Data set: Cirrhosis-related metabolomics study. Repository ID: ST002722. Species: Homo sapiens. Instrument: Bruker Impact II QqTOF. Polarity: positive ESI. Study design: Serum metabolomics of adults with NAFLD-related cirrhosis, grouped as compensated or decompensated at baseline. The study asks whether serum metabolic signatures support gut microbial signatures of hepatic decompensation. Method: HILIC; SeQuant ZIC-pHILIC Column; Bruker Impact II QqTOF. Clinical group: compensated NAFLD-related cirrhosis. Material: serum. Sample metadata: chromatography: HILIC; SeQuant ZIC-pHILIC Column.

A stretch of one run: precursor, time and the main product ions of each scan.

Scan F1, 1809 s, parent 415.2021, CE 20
strong (>30%): 119.0848

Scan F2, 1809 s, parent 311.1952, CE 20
strong (>30%): 91.0541 311.1980
medium (5-30%): 149.0217

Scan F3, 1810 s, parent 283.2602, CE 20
strong (>30%): 265.0042

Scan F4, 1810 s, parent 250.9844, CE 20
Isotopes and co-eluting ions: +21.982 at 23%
strong (>30%): 196.9639 223.9747 241.9868 250.9858

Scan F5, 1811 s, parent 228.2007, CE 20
strong (>30%): 81.0692 95.0861 109.0999

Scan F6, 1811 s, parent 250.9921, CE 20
strong (>30%): 196.9645 223.9756 241.9853

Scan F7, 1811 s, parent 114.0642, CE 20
strong (>30%): 114.0660

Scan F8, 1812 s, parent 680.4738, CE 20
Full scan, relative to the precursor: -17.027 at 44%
strong (>30%): 663.4536 664.4631
medium (5-30%): 607.3928 665.4595

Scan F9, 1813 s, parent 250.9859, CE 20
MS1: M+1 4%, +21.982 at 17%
strong (>30%): 196.9629 223.9743 241.9849 250.9860

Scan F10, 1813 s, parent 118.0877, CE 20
strong (>30%): 72.0805

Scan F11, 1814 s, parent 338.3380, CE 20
strong (>30%): 338.3419

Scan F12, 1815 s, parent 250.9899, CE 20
strong (>30%): 196.9640 223.9748 241.9868 250.9869

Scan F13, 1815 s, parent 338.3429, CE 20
strong (>30%): 90.0539

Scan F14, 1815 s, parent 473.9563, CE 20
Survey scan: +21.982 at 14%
strong (>30%): 464.9547

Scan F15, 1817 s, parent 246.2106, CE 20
strong (>30%): 246.2040

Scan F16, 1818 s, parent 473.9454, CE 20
strong (>30%): 464.9552

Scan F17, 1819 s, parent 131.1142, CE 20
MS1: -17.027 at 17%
strong (>30%): 86.0953 131.1158

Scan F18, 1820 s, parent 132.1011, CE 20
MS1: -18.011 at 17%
strong (>30%): 86.0969

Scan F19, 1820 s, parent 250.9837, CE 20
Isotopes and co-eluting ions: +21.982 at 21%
strong (>30%): 196.9633 223.9745 241.9865 250.9854

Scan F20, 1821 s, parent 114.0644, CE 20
strong (>30%): 114.0656

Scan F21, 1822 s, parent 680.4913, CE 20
strong (>30%): 663.4517 664.4558
medium (5-30%): 607.3915

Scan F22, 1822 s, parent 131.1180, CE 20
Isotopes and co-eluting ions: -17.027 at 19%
strong (>30%): 86.0961 131.1163

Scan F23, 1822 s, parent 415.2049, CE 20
strong (>30%): 119.0848

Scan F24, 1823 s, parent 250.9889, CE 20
strong (>30%): 196.9639 223.9744 241.9861 250.9863

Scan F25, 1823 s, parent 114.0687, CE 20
strong (>30%): 70.0637 114.0659

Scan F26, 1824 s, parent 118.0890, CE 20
strong (>30%): 72.0803

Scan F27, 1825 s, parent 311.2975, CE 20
strong (>30%): 91.0542

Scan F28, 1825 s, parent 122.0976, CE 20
strong (>30%): 122.0952

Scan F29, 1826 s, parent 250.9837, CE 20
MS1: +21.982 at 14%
strong (>30%): 196.9643 223.9744 241.9861 250.9869

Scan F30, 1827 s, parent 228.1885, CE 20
strong (>30%): 81.0695 95.0853 109.1004

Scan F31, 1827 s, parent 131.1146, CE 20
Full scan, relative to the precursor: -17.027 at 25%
strong (>30%): 86.0957

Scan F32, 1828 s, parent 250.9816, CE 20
strong (>30%): 196.9628 223.9748 241.9854

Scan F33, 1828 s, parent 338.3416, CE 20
strong (>30%): 90.0547

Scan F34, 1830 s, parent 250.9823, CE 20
strong (>30%): 196.9629 223.9744 241.9853 250.9845

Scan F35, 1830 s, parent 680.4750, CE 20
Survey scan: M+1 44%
strong (>30%): 663.4572 664.4562
medium (5-30%): 607.3895 665.4621

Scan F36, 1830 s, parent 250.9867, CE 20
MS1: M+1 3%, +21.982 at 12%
strong (>30%): 196.9646 223.9740 241.9849 250.9849

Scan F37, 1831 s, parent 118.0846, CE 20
strong (>30%): 72.0803

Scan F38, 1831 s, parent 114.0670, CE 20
strong (>30%): 70.0650

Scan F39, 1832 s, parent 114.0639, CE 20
strong (>30%): 70.0648 114.0641

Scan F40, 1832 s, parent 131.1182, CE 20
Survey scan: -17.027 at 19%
strong (>30%): 86.0963

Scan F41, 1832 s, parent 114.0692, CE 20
strong (>30%): 70.0651 114.0657

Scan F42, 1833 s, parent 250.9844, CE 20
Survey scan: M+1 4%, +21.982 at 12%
strong (>30%): 196.9635 223.9749 241.9863 250.9870

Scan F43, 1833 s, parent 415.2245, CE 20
strong (>30%): 119.0847

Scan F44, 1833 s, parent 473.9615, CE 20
strong (>30%): 464.9572 473.9560

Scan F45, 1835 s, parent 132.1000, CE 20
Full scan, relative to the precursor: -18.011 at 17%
strong (>30%): 86.0959

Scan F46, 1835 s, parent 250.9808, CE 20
strong (>30%): 196.9643 223.9746 241.9859

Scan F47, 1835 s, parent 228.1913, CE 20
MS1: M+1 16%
strong (>30%): 67.0535 81.0703 95.0848 109.1006

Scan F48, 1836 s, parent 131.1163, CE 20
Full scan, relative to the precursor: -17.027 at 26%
strong (>30%): 86.0964

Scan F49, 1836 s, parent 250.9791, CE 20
strong (>30%): 196.9642 223.9745 241.9874

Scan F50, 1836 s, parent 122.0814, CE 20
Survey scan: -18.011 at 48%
strong (>30%): 122.0954

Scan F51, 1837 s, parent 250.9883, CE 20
strong (>30%): 196.9643 223.9741 241.9858 250.9863

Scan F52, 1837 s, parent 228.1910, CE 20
strong (>30%): 67.0540 81.0694 83.0851 95.0864 109.1012

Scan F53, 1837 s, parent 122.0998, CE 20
strong (>30%): 122.0960

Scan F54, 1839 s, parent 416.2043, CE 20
strong (>30%): 119.0845

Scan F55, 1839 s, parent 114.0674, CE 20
strong (>30%): 70.0649 114.0653

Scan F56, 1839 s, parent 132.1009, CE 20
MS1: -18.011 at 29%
strong (>30%): 86.0964

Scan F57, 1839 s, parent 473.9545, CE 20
strong (>30%): 464.9525 473.9578

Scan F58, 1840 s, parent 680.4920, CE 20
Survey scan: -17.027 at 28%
strong (>30%): 663.4542 664.4543
medium (5-30%): 607.3887

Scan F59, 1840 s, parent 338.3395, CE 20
strong (>30%): 90.0551 338.3394

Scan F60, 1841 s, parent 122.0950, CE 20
strong (>30%): 122.0955
